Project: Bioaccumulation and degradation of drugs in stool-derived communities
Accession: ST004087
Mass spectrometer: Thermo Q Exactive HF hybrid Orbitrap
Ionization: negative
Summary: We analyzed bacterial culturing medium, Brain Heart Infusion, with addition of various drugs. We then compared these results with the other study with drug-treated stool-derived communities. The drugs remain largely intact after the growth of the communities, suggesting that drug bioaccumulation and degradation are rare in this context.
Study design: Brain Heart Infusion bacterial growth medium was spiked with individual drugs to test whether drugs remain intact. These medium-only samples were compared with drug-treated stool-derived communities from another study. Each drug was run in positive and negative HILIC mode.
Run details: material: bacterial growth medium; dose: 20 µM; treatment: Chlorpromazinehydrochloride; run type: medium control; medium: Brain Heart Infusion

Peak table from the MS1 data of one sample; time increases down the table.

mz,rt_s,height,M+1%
219.052,32,2.0e5,-
199.097,32,1.9e5,-
388.225,32,1.8e5,-
139.039,32,1.8e5,-
79.956,32,1.7e5,-
272.114,32,1.7e5,-
127.952,32,1.7e5,-
232.065,32,1.5e5,-
184.097,32,1.3e5,-
127.039,32,1.5e6,-
139.003,32,9.0e5,-
225.124,32,8.7e5,13
214.072,32,4.9e5,-
110.024,32,4.8e5,-
283.130,32,4.6e5,-
152.035,32,4.5e5,-
230.996,32,4.3e5,-
253.119,32,3.6e5,-
254.103,32,2.5e5,-
213.994,32,2.2e5,-
188.986,32,2.0e5,-
267.135,32,2.0e5,-
230.140,32,1.7e5,-
223.109,32,1.6e5,-
179.071,32,1.4e5,-
238.108,33,1.4e6,17
224.093,33,4.9e5,-
512.148,33,4.1e5,-
329.234,33,3.4e5,-
358.166,33,2.7e5,-
297.146,33,2.7e5,-
340.224,33,2.6e5,-
241.156,33,2.6e5,-
133.075,33,2.3e5,-
182.045,33,2.1e5,-
123.056,33,1.9e5,-
203.129,33,1.8e5,-
272.000,33,1.7e5,-
352.188,33,1.6e5,-
211.109,33,1.5e5,-
